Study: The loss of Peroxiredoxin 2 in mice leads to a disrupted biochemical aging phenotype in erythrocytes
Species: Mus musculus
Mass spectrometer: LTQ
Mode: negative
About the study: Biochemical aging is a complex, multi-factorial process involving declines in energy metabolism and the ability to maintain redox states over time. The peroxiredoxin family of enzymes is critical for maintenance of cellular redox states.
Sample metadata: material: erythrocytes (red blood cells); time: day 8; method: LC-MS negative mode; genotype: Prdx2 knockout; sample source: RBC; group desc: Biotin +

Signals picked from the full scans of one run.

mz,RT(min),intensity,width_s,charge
355.4,4.90,1.9e3,6,-
466.5,4.90,1.6e3,7,-
325.3,4.90,6.1e3,2,-
524.6,4.90,3.4e3,2,-
465.0,4.90,2.7e3,6,-
511.5,4.90,1.9e3,5,-
250.8,4.91,1.3e4,18,-
447.5,4.91,5.5e3,4,-
426.5,4.91,4.3e3,3,-
354.6,4.91,3.9e3,3,-
431.1,4.91,2.9e3,4,-
274.3,4.91,2.9e3,5,-
315.4,4.91,2.8e3,8,-
435.7,4.91,2.7e3,5,-
398.5,4.91,2.7e3,8,-
307.2,4.91,2.4e3,4,-
403.7,4.91,2.3e3,3,-
488.9,4.91,2.0e3,4,-
583.5,4.91,1.9e3,2,-
497.7,4.91,1.8e3,3,-
512.8,4.91,1.4e3,5,-
340.3,4.91,1.3e3,3,-
209.1,4.92,1.1e4,2,-
286.8,4.92,6.9e3,4,-
333.6,4.92,6.7e3,6,-
686.3,4.92,4.2e3,3,-
409.4,4.92,3.9e3,2,-
818.2,4.92,3.6e3,8,-
156.3,4.92,3.6e3,5,-
458.5,4.92,3.2e3,2,-
353.3,4.92,3.1e3,5,-
387.4,4.92,3.0e3,3,-
310.2,4.92,2.9e3,2,-
436.9,4.92,2.8e3,6,-
475.5,4.92,2.3e3,2,-
578.1,4.92,2.1e3,4,-
832.9,4.92,2.1e3,2,-
644.2,4.92,2.0e3,2,-
439.3,4.92,1.9e3,10,-
800.7,4.92,1.8e3,2,-
843.3,4.92,1.7e3,4,-
559.2,4.92,1.7e3,7,-
471.6,4.92,1.6e3,4,-
848.3,4.92,1.3e3,4,-
380.2,4.92,1.3e4,2,-
250.4,4.92,1.2e4,3,-
303.0,4.92,1.2e4,3,1
440.5,4.92,7.3e3,2,-
378.3,4.92,6.4e3,2,-
379.3,4.92,6.2e3,4,-
400.3,4.92,5.2e3,2,-
462.3,4.92,4.5e3,3,-
502.7,4.92,3.8e3,4,-
762.5,4.92,3.7e3,3,-
301.9,4.92,3.4e3,3,-
240.1,4.92,3.3e3,2,-
555.6,4.92,3.1e3,3,-
366.4,4.92,3.1e3,3,-
288.5,4.92,3.0e3,3,-
347.1,4.92,2.7e3,5,-
142.2,4.92,2.6e3,6,-
707.8,4.92,2.3e3,3,-
437.7,4.92,2.3e3,3,-
350.7,4.92,2.2e3,3,-
654.5,4.92,2.1e3,3,-
525.1,4.92,2.1e3,2,-
479.3,4.92,1.8e3,2,-
735.0,4.92,1.8e3,4,-
510.4,4.92,1.8e3,3,-
518.5,4.92,1.8e3,14,-
698.3,4.92,1.7e3,5,-
678.4,4.92,1.6e3,5,-
576.3,4.92,1.6e3,3,-
571.2,4.92,1.4e3,3,-
376.3,4.93,1.0e4,3,1
266.3,4.93,7.3e3,2,-
252.0,4.93,6.1e3,3,-
249.2,4.93,4.8e3,2,-
130.3,4.93,4.1e3,2,-
455.0,4.93,3.4e3,4,-
517.9,4.93,3.1e3,2,-
323.2,4.93,3.0e3,10,-
731.4,4.93,3.0e3,3,-
396.9,4.93,2.5e3,6,-
287.7,4.93,2.5e3,2,-
260.0,4.93,2.4e3,6,-
349.4,4.93,1.8e3,2,-
425.3,4.93,1.8e3,6,-
499.2,4.93,1.8e3,3,-
406.5,4.93,1.7e3,8,-
568.6,4.93,1.4e3,3,-
603.4,4.93,1.4e3,6,-
470.4,4.93,1.3e3,4,-
415.3,4.94,3.2e3,3,-
509.3,4.94,3.1e3,3,-
412.1,4.94,2.2e3,3,-
871.9,4.94,2.1e3,2,-
501.6,4.94,1.8e3,3,-
607.9,4.94,1.7e3,4,-
831.4,4.94,1.7e3,5,-
738.5,4.94,1.4e3,3,-
676.7,4.94,1.4e3,5,-
308.2,4.94,1.3e3,6,-
442.4,4.94,1.3e3,3,-
757.9,4.94,1.3e3,5,-
832.1,4.95,2.6e3,6,-
481.3,4.95,2.3e3,5,-
605.7,4.95,2.1e3,3,-
385.7,4.95,2.0e3,2,-
407.4,4.95,1.4e3,2,-
596.6,4.95,1.3e3,2,-
100.2,4.95,5.2e3,2,-
403.4,4.95,3.4e3,2,-
666.3,4.95,3.3e3,5,-
363.3,4.95,3.2e3,4,-
391.1,4.95,3.0e3,3,-
341.2,4.95,2.9e3,7,-
563.4,4.95,2.0e3,3,-
402.3,4.95,1.8e3,5,-
561.2,4.95,1.6e3,7,-
542.3,4.95,1.5e3,3,-
681.5,4.95,1.4e3,5,-
360.1,4.96,1.1e4,2,1
194.4,4.96,2.7e3,2,-
274.1,4.96,2.0e3,3,-
700.5,4.96,1.8e3,2,-
436.5,4.96,1.4e3,2,-
311.2,4.97,1.4e4,3,1
370.9,4.97,4.4e3,4,-
480.3,4.97,3.4e3,5,-
395.0,4.97,2.6e3,3,-
423.2,4.97,2.5e3,5,-
830.5,4.97,1.5e3,3,-
694.0,4.97,2.2e3,2,-
413.3,4.97,2.0e3,2,-
357.4,4.97,1.9e3,3,-
446.4,4.97,1.8e3,6,-
574.1,4.97,1.4e3,4,-
399.0,4.98,6.8e3,7,-
456.2,4.98,4.5e3,2,1
275.0,4.98,4.2e3,8,-
441.3,4.98,3.1e3,3,-
502.1,4.98,2.1e3,2,-
487.3,4.98,1.7e3,3,-
315.9,4.98,1.7e3,6,-
468.6,4.98,1.5e3,14,-
434.2,4.99,2.5e3,3,-
414.9,4.99,2.3e3,5,-
374.6,4.99,2.0e3,4,-
433.3,4.99,1.9e3,3,-
428.0,4.99,1.7e3,4,-
557.2,4.99,1.6e3,2,-
363.0,4.99,5.4e3,3,-
526.1,4.99,2.2e3,2,-
424.4,4.99,2.0e3,3,-
350.1,4.99,1.8e3,8,-
482.4,4.99,1.6e3,3,-
562.7,5.00,1.6e3,3,-
416.0,5.00,1.4e3,5,-
448.5,5.01,3.2e3,3,-
507.3,5.01,1.9e3,5,-
474.2,5.02,8.7e3,2,-
504.2,5.02,8.5e3,3,1
266.4,5.02,7.4e3,2,-
312.4,5.02,4.5e3,9,-
338.2,5.02,3.5e3,4,-
503.6,5.02,2.0e3,4,-
360.6,5.02,1.9e3,3,-
465.6,5.02,1.3e3,3,-
174.3,5.03,4.0e3,6,-
292.3,5.03,3.7e3,2,-
497.3,5.03,2.3e3,3,-
478.4,5.03,1.7e3,3,-
368.2,5.03,1.6e3,7,-
355.1,5.03,1.5e3,5,-
372.8,5.03,6.9e3,3,-
287.3,5.03,3.5e3,2,-
248.3,5.03,3.4e3,3,-
466.4,5.03,1.9e3,7,-
396.5,5.04,2.3e3,6,-
307.3,5.04,2.0e3,3,-
431.3,5.04,1.8e3,7,-
390.7,5.04,1.8e3,3,-
857.7,5.04,1.7e3,2,-
421.0,5.04,1.5e3,4,-
388.7,5.05,2.9e3,3,-
370.5,5.05,2.9e3,4,-
684.4,5.05,2.6e3,4,-
310.1,5.05,2.1e3,6,-
375.9,5.05,1.6e3,2,-
349.5,5.05,1.6e3,3,-
483.3,5.05,1.5e3,6,-
407.4,5.05,1.3e4,2,-
758.3,5.05,3.4e3,5,-
324.4,5.05,2.3e3,8,-
634.1,5.05,2.3e3,3,-
426.3,5.05,2.1e3,6,-
386.1,5.05,1.9e3,2,-
490.9,5.05,1.8e3,4,-
530.6,5.05,1.7e3,5,-
